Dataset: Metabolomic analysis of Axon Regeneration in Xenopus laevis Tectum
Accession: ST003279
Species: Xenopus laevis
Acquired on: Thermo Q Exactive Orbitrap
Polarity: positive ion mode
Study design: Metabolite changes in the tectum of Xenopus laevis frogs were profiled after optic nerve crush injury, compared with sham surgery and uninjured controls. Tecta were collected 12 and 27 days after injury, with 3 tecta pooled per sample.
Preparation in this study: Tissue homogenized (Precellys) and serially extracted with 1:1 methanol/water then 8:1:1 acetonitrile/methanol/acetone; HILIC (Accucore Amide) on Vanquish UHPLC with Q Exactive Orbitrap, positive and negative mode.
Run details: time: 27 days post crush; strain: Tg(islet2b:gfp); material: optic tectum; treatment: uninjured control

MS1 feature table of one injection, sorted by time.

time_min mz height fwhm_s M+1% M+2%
0.88 97.076 2.1e5 5 - -
0.88 563.354 2.1e5 6 - -
0.88 308.242 2.1e5 6 - -
0.88 543.428 2.1e5 4 - -
0.88 400.304 2.1e5 4 - -
0.88 239.148 2.1e5 5 - -
0.88 283.125 2.0e5 6 - -
0.88 299.305 2.0e5 4 - -
0.88 339.151 2.0e5 4 - -
0.88 242.247 2.0e5 6 - -
0.88 71.082 2.0e5 5 - -
0.88 669.416 2.0e5 4 - -
0.88 206.076 2.0e5 4 - -
0.88 127.123 1.9e5 7 - -
0.88 580.330 1.9e5 5 - -
0.88 271.274 1.8e5 5 - -
0.88 439.221 1.8e5 4 - -
0.88 336.310 1.8e5 4 - -
0.88 576.330 1.8e5 6 - -
0.88 457.348 1.8e5 4 - -
0.88 326.253 1.8e5 4 - -
0.88 129.138 1.8e5 6 - -
0.88 608.383 1.8e5 5 - -
0.88 200.200 1.7e5 8 - -
0.88 313.197 1.7e5 8 - -
0.88 387.086 1.7e5 5 - -
0.88 258.278 1.7e5 6 - -
0.88 215.125 1.7e5 10 - -
0.88 296.242 1.7e5 4 - -
0.88 269.110 1.7e5 7 - -
0.88 415.210 1.6e5 5 - -
0.88 276.268 1.6e5 7 - -
0.88 584.471 1.6e5 6 - -
0.88 434.265 1.6e5 4 - -
0.88 500.299 1.6e5 7 - -
0.88 703.377 1.6e5 4 - -
0.88 355.281 1.5e5 4 - -
0.88 561.395 1.5e5 6 - -
0.88 635.411 1.5e5 4 - -
0.88 221.074 1.5e5 4 - -
0.88 547.379 1.5e5 4 - -
0.88 577.369 1.5e5 6 - -
0.88 243.094 1.5e5 6 - -
0.88 569.312 1.5e5 6 - -
0.88 545.244 1.4e5 9 - -
0.88 480.388 1.4e5 4 - -
0.88 516.388 1.4e5 8 - -
0.88 830.499 1.4e5 6 - -
0.88 420.276 1.4e5 4 - -
0.88 634.450 1.4e5 6 - -
0.88 525.286 1.3e5 4 - -
0.88 796.539 1.3e5 4 - -
0.88 169.169 1.3e5 8 - -
0.88 281.110 1.3e5 5 - -
0.88 568.440 1.3e5 4 - -
0.88 165.048 1.3e5 5 - -
0.88 144.138 1.3e5 12 - -
0.88 496.382 1.3e5 7 - -
0.88 372.258 1.3e5 7 - -
0.88 524.414 1.3e5 4 - -
0.95 102.091 1.5e6 3 - -
0.95 279.092 1.3e6 4 18 -
0.95 180.058 1.2e6 4 8 -
0.95 300.325 1.1e6 3 20 -
0.95 393.284 9.8e5 5 20 -
0.95 83.061 9.6e5 5 - -
0.95 282.315 8.8e5 3 15 22
0.95 179.063 8.1e5 4 - -
0.95 207.075 7.5e5 4 - -
0.95 88.112 6.7e5 3 - -
0.95 360.361 6.4e5 4 26 -
0.95 305.156 6.1e5 3 15 -
0.95 79.990 5.6e5 4 - -
0.95 217.104 5.5e5 3 - -
0.95 261.130 5.5e5 3 - -
0.95 421.316 5.4e5 4 25 -
0.95 233.200 5.2e5 4 18 -
0.95 318.291 5.1e5 3 18 31
0.95 219.094 5.0e5 4 - -
0.95 173.107 5.0e5 3 - -
0.95 105.110 5.0e5 3 - -
0.95 263.088 4.7e5 3 21 -
0.95 273.166 4.5e5 3 - -
0.95 299.120 4.5e5 4 19 -
0.95 144.982 4.4e5 3 - -
0.95 453.166 4.3e5 3 25 -
0.95 399.249 4.1e5 4 21 -
0.95 398.240 4.1e5 4 17 -
0.95 220.090 3.1e5 4 - -
0.95 118.086 3.0e5 3 - -
0.95 125.107 2.9e5 3 - -
0.95 228.268 2.8e5 3 - -
0.95 132.003 2.8e5 3 - -
0.95 321.130 2.8e5 3 - -
0.95 365.156 2.6e5 3 - -
0.95 132.102 2.5e5 3 - -
0.95 296.294 2.4e5 3 - -
0.95 277.104 2.3e5 3 - -
0.95 342.335 2.2e5 3 - -
0.95 118.123 2.2e5 3 - -
0.95 371.275 2.1e5 3 - -
0.95 318.278 2.1e5 3 - -
0.95 164.040 2.0e5 4 - -
0.95 205.076 2.0e5 4 - -
0.95 312.289 2.0e5 4 - -
0.95 503.333 1.9e5 3 - -
0.95 409.182 1.9e5 4 - -
0.95 547.359 1.9e5 3 - -
0.95 119.118 1.9e5 3 - -
0.95 251.184 1.8e5 3 - -
0.95 270.278 1.8e5 3 - -
0.95 277.113 1.8e5 4 - -
0.95 314.304 1.7e5 3 - -
0.95 81.045 1.7e5 5 - -
0.95 95.061 1.7e5 3 - -
0.95 385.291 1.7e5 3 - -
0.95 116.107 1.7e5 3 - -
0.95 414.214 1.7e5 3 - -
0.95 553.312 1.6e5 5 - -
0.95 195.122 1.6e5 3 - -
0.95 155.144 1.6e5 3 - -
0.95 208.117 1.6e5 4 - -
0.95 587.273 1.6e5 3 - -
0.95 641.364 1.6e5 3 34 -
0.95 337.145 1.6e5 4 - -
0.95 141.138 1.6e5 4 - -
0.95 631.299 1.5e5 3 - -
0.95 245.110 1.5e5 3 - -
0.95 453.208 1.5e5 3 - -
0.95 459.307 1.4e5 3 - -
0.95 242.283 1.3e5 4 - -
0.95 475.301 1.3e5 4 - -
0.95 591.385 1.3e5 3 30 -
0.95 221.074 1.3e5 3 - -
0.95 123.079 1.3e5 5 - -
0.97 74.097 1.6e6 4 4 -
0.97 430.242 1.1e6 4 22 51
0.97 482.403 9.9e5 4 28 -
0.97 526.429 9.8e5 4 25 8
0.97 570.455 7.6e5 4 33 9
0.97 498.398 7.5e5 4 27 -
0.97 454.372 7.3e5 4 - -
0.97 542.424 7.0e5 4 26 -
0.97 438.377 6.7e5 5 31 -
0.97 344.227 6.5e5 4 17 -
0.97 484.382 6.5e5 4 - -
0.97 388.252 6.5e5 4 - -
0.97 487.359 5.5e5 4 - -
0.97 468.388 5.5e5 4 23 -
0.97 443.333 5.4e5 4 20 -
0.97 300.201 5.4e5 4 - -
0.97 394.351 5.1e5 4 17 -
0.97 440.357 5.0e5 4 22 -
0.97 556.440 4.9e5 4 40 -
0.97 410.346 4.8e5 4 21 -
0.97 528.409 4.6e5 4 28 -
0.97 353.144 4.6e5 4 - -
0.97 459.327 4.5e5 4 - -
0.97 586.450 4.2e5 4 - -
0.97 600.466 4.1e5 4 27 -
0.97 415.301 4.0e5 4 20 -
0.97 268.211 4.0e5 4 13 -
0.97 424.362 3.8e5 5 20 -
0.97 460.268 3.8e5 5 30 -
0.97 349.182 3.7e5 4 17 -
0.97 139.123 3.7e5 4 - -
0.97 473.343 3.7e5 4 32 -
0.97 346.309 3.1e5 4 27 -
0.97 520.331 3.1e5 4 - -
0.97 522.317 3.0e5 4 - -
0.97 503.353 2.9e5 4 22 -
0.97 366.320 2.9e5 4 17 -
0.97 429.317 2.8e5 5 25 -
0.97 380.336 2.7e5 5 33 -
0.97 488.356 2.6e5 4 - -
0.97 445.312 2.6e5 4 30 -
0.97 393.208 2.6e5 4 16 -
0.97 399.307 2.5e5 4 - -
0.97 484.167 2.4e5 5 - -
0.97 452.320 2.4e5 4 - -
0.97 401.286 2.4e5 4 24 -
0.97 493.312 2.3e5 4 - -
0.97 527.273 2.2e5 4 - -
0.97 437.234 2.1e5 4 - -
0.97 437.192 2.1e5 4 - -
0.97 111.092 2.1e5 4 - -
0.97 352.304 2.1e5 4 - -
0.97 328.232 2.0e5 4 - -
0.97 577.412 2.0e5 4 - -
0.97 513.417 1.9e5 4 - -
0.97 575.411 1.9e5 4 - -
0.97 619.437 1.8e5 4 - -
0.97 489.338 1.7e5 4 29 -
0.97 326.377 1.7e5 4 - -
0.97 597.338 1.7e5 4 - -
0.97 537.338 1.7e5 4 - -
0.97 533.386 1.7e5 4 - -
0.97 478.291 1.7e5 4 - -
0.97 568.340 1.7e5 4 - -
0.97 547.379 1.6e5 4 23 -
0.97 496.419 1.6e5 4 35 -
0.97 348.325 1.6e5 4 - -
0.97 561.395 1.6e5 4 29 -
0.97 581.364 1.5e5 4 31 -
0.97 681.481 1.5e5 4 - -
0.97 182.190 1.4e5 4 - -
0.97 212.149 1.4e5 4 - -
0.97 659.581 1.4e5 4 - -
0.97 153.138 1.4e5 3 - -
0.97 573.438 1.4e5 5 - -
0.97 196.205 1.3e5 4 - -
0.97 688.518 1.3e5 4 46 -
0.97 449.286 1.3e5 4 - -
1.02 83.061 1.9e5 3 - -
1.15 432.236 3.5e5 8 - -
1.15 540.372 1.3e5 4 - -
1.18 102.091 1.4e6 4 - -
1.18 79.990 7.8e5 3 - -
1.18 88.112 5.5e5 4 - -
1.18 144.982 1.3e5 5 - -
1.20 83.061 1.4e6 4 - -
1.20 300.325 8.7e5 6 19 -
1.20 146.117 7.5e5 5 - -
1.20 282.314 7.3e5 3 - -
1.20 257.302 4.2e5 4 - -
1.20 299.312 3.5e5 6 - -
1.20 273.166 3.5e5 6 - -
1.20 398.240 3.0e5 3 - -
1.20 87.092 2.8e5 3 - -
1.20 95.061 2.3e5 3 - -
1.20 453.165 2.3e5 7 - -
1.20 342.335 2.2e5 3 - -
1.20 296.293 2.1e5 3 - -
1.20 493.311 2.1e5 6 - -
1.20 597.337 2.1e5 3 - -
1.20 631.298 2.0e5 3 - -
1.20 118.086 2.0e5 4 - -
1.20 321.129 2.0e5 4 - -
1.20 680.477 2.0e5 7 - -
1.20 318.278 2.0e5 6 - -
1.20 553.311 1.9e5 4 - -
1.20 312.288 1.9e5 4 - -
1.20 429.317 1.8e5 7 - -
1.20 641.363 1.8e5 5 - -
1.20 409.182 1.7e5 6 - -
1.20 270.278 1.6e5 4 - -
1.20 365.156 1.6e5 5 - -
1.20 277.104 1.6e5 5 - -
1.20 547.358 1.6e5 5 - -
1.20 509.285 1.5e5 3 - -
1.20 537.337 1.5e5 5 - -
1.20 132.102 1.4e5 3 - -
1.20 483.246 1.4e5 4 - -
1.20 675.325 1.4e5 4 - -
1.20 533.343 1.4e5 5 - -
1.20 453.208 1.4e5 5 - -
1.20 543.246 1.3e5 4 - -
1.29 482.403 1.6e6 4 24 -
1.29 576.408 1.5e6 4 28 -
1.29 81.045 1.5e6 4 - -
1.29 432.279 1.5e6 4 23 -
1.29 125.107 1.4e6 4 - -
1.29 526.429 1.4e6 4 32 -
1.29 566.343 1.4e6 4 34 24
1.29 179.063 1.4e6 4 - -
1.29 610.369 1.4e6 4 29 26
1.29 284.206 1.4e6 4 15 -
1.29 139.122 1.3e6 4 - -
1.29 488.356 1.3e6 4 31 -
1.29 268.211 1.3e6 4 - -
1.29 438.377 1.3e6 4 29 -
1.29 118.086 1.3e6 4 - -
1.29 349.182 1.3e6 4 12 -
1.29 123.079 1.2e6 4 - -
1.29 321.130 1.2e6 4 - -
1.29 228.268 1.2e6 4 16 -
1.29 460.267 1.2e6 4 31 -
1.29 620.434 1.2e6 4 38 -
1.29 220.089 1.2e6 4 - -
1.29 173.107 1.2e6 4 - -
1.29 522.317 1.2e6 4 23 27
1.29 454.372 1.1e6 4 22 -
1.29 239.148 1.1e6 4 - -
1.29 326.377 1.1e6 4 28 -
1.29 468.388 1.1e6 4 21 -
1.29 365.156 1.1e6 4 - -
1.29 233.078 1.1e6 4 - -
1.29 654.395 1.1e6 4 34 28
1.29 498.398 1.1e6 4 27 -
1.29 424.361 1.1e6 4 21 -
1.29 318.278 1.1e6 4 30 -
1.29 144.982 1.0e6 6 - -
1.29 132.003 1.0e6 4 - -
1.29 476.305 1.0e6 4 21 -
1.29 296.294 1.0e6 4 - -
1.29 394.351 1.0e6 4 22 -
1.29 312.288 9.9e5 4 - -
1.29 410.346 9.9e5 4 20 -
1.29 570.455 9.8e5 4 34 -
1.29 443.332 9.5e5 4 - -
1.29 512.414 9.5e5 4 - -
1.29 118.122 9.5e5 4 - -
1.29 342.335 9.2e5 4 - -
1.29 111.092 9.2e5 4 - -
1.29 284.338 9.1e5 6 - -
1.29 324.150 9.0e5 4 15 -
1.29 440.356 8.8e5 4 20 -
1.29 553.311 8.8e5 4 28 -
1.29 542.424 8.7e5 4 25 -
1.29 409.182 8.6e5 4 - -
1.29 597.337 8.6e5 4 34 -
1.29 398.240 8.5e5 4 - -
1.29 132.102 8.4e5 4 - -
1.29 664.460 8.4e5 4 35 -
1.29 444.330 8.2e5 4 22 -
1.29 314.304 8.0e5 4 - -
1.29 337.145 7.9e5 4 - -
1.29 277.113 7.9e5 4 21 -
1.29 484.382 7.9e5 4 25 -
1.29 493.312 7.9e5 4 29 -
1.29 453.166 7.8e5 4 27 -
1.29 698.421 7.8e5 4 29 27
1.29 240.180 7.7e5 4 - -
1.29 219.094 7.7e5 4 - -
1.29 141.138 7.7e5 4 - -
1.29 348.325 7.6e5 4 23 29
1.29 100.112 7.5e5 4 - -
1.29 399.249 7.5e5 4 - -
1.29 328.232 7.5e5 4 - -
1.29 614.481 7.4e5 4 38 -
1.29 487.358 7.3e5 4 - -
1.29 69.045 7.2e5 4 - -
1.29 520.331 7.1e5 4 24 -
1.29 299.120 7.0e5 4 21 -
1.29 556.440 7.0e5 4 29 -
1.29 270.278 6.8e5 4 - -
1.29 587.272 6.8e5 4 29 -
1.29 478.291 6.7e5 4 29 44
1.29 415.301 6.7e5 4 29 -
1.29 313.320 6.6e5 4 - -
1.29 116.107 6.6e5 4 - -
1.29 208.117 6.6e5 4 - -
1.29 242.283 6.5e5 4 - -
1.29 380.335 6.5e5 4 22 -
1.29 251.184 6.4e5 4 - -
1.29 366.320 6.4e5 4 25 -
1.29 867.522 6.4e5 4 60 -
1.29 631.298 6.4e5 4 - -
1.29 396.330 6.3e5 4 22 -
1.29 641.363 6.3e5 4 - -
1.29 675.325 6.2e5 4 - -
1.29 459.327 6.2e5 4 32 -
1.29 119.118 6.1e5 4 - -
1.29 429.317 6.0e5 4 - -
1.29 393.208 6.0e5 4 - -
1.29 366.291 5.9e5 4 - -
1.29 527.273 5.7e5 4 26 30
1.29 543.246 5.7e5 4 - -
1.29 708.486 5.6e5 4 30 -
1.29 453.208 5.5e5 4 - -
1.29 586.450 5.4e5 4 27 -
1.29 331.208 5.4e5 4 - -
1.29 414.214 5.4e5 4 - -
1.29 449.285 5.3e5 4 - -
1.29 155.144 5.2e5 5 - -
1.29 537.338 5.2e5 4 30 -
1.29 547.358 5.1e5 4 - -
1.29 368.424 5.1e5 4 - -
1.29 399.306 5.0e5 4 - -
1.29 680.477 5.0e5 4 48 -
1.29 121.974 4.9e5 7 - -
1.29 401.286 4.9e5 5 - -
1.29 153.138 4.8e5 4 - -
1.29 503.332 4.8e5 4 31 -
1.29 203.175 4.7e5 4 - -
1.29 130.159 4.7e5 4 - -
1.29 483.246 4.6e5 4 - -
1.29 658.507 4.6e5 4 - -
1.29 708.508 4.6e5 4 56 -
1.29 509.285 4.6e5 4 - -
1.29 497.234 4.5e5 4 - -
1.29 519.327 4.5e5 4 - -
1.29 158.153 4.5e5 4 - -
1.29 489.317 4.4e5 6 - -
1.29 473.343 4.3e5 4 - -
1.29 685.390 4.3e5 4 - -
1.29 146.980 4.3e5 4 - -
1.29 302.283 4.2e5 4 - -
1.29 81.988 4.2e5 5 - -
1.29 330.314 4.1e5 4 - -
1.29 591.384 4.1e5 5 - -
1.29 531.384 4.1e5 4 - -
1.29 479.357 4.1e5 5 - -
1.29 231.126 4.0e5 4 - -
1.29 445.312 4.0e5 4 - -
1.29 196.205 4.0e5 4 - -
1.29 719.351 4.0e5 4 - -
1.29 564.357 3.9e5 4 - -
1.29 352.304 3.9e5 4 - -
1.29 572.434 3.9e5 4 - -
